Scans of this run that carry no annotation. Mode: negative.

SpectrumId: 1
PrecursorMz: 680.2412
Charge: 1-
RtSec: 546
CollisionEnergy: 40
mz: [59.0526, 78.9585, 80.9234, 145.0002, 279.2356, 281.3051, 301.0055, 319.7395, 476.2858]
intensity: [21, 20, 19, 18, 19, 20, 100, 20, 50]

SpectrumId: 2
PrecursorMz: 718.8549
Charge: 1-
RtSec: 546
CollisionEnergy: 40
mz: [77.9406, 83.9357, 174.9574, 301.0041, 535.0901, 627.5285]
intensity: [23, 20, 25, 100, 20, 20]

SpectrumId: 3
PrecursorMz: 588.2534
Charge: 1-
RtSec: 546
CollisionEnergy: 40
mz: [78.9580, 112.9846, 180.9734, 248.9596, 255.2332, 300.9857, 316.9527, 452.2794, 520.2715, 542.6683]
intensity: [10, 79, 13, 33, 100, 21, 21, 50, 18, 7]

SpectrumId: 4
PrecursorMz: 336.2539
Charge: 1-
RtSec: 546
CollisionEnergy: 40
mz: [74.0236, 140.9308, 236.7476, 300.9887, 336.2547]
intensity: [83, 4, 4, 31, 100]

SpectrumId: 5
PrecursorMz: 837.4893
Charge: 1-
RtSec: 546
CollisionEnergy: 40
mz: [115.9519, 159.1162, 235.0041, 263.2906, 279.2370, 300.9907, 710.8724]
intensity: [18, 22, 15, 17, 20, 100, 22]

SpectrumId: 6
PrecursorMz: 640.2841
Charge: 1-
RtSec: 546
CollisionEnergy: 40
mz: [62.0354, 159.1116, 169.8780, 214.2010, 295.3079, 301.0084, 310.9657, 376.7065, 387.6520, 547.5695]
intensity: [5, 7, 7, 100, 9, 11, 6, 8, 6, 6]

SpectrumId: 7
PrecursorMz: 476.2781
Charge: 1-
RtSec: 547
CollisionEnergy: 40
mz: [52.9192, 78.9579, 96.9685, 140.0124, 152.9951, 171.0058, 196.0403, 213.9625, 279.2331, 476.2783]
intensity: [4, 78, 6, 3, 20, 24, 3, 3, 38, 100]

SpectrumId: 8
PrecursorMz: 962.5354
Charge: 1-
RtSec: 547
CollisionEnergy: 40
mz: [112.9849, 300.9969, 621.0787, 711.0488, 718.4097, 736.8222]
intensity: [88, 100, 22, 31, 20, 19]

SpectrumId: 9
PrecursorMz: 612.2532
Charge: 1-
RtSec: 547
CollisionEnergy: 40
mz: [78.9583, 97.9235, 152.9964, 159.8972, 279.2361, 300.9942, 476.2823, 498.4158, 533.4418, 544.2705]
intensity: [38, 18, 23, 17, 30, 100, 85, 18, 19, 20]

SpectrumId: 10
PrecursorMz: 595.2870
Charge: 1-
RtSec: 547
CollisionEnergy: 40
mz: [78.9578, 96.9689, 112.9854, 152.9950, 213.7669, 241.0114, 279.2333, 300.9926, 315.0519, 595.2887]
intensity: [30, 9, 11, 51, 8, 25, 58, 19, 7, 100]

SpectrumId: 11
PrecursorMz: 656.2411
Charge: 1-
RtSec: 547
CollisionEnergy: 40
mz: [65.9863, 224.0659, 255.2359, 300.9719, 301.0154, 425.4371, 520.2628]
intensity: [21, 24, 43, 100, 57, 23, 26]

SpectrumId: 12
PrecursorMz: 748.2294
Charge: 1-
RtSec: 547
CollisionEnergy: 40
mz: [78.9586, 255.2347, 300.9343, 300.9937, 350.7318]
intensity: [31, 26, 26, 100, 22]

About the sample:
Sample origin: Triticum aestivum
Mass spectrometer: Thermo Q Exactive HF-X Orbitrap
Method: negative polarity, C18
Material: grain
Strain: Zhengmai 7698
Extract: 80% methanol
Run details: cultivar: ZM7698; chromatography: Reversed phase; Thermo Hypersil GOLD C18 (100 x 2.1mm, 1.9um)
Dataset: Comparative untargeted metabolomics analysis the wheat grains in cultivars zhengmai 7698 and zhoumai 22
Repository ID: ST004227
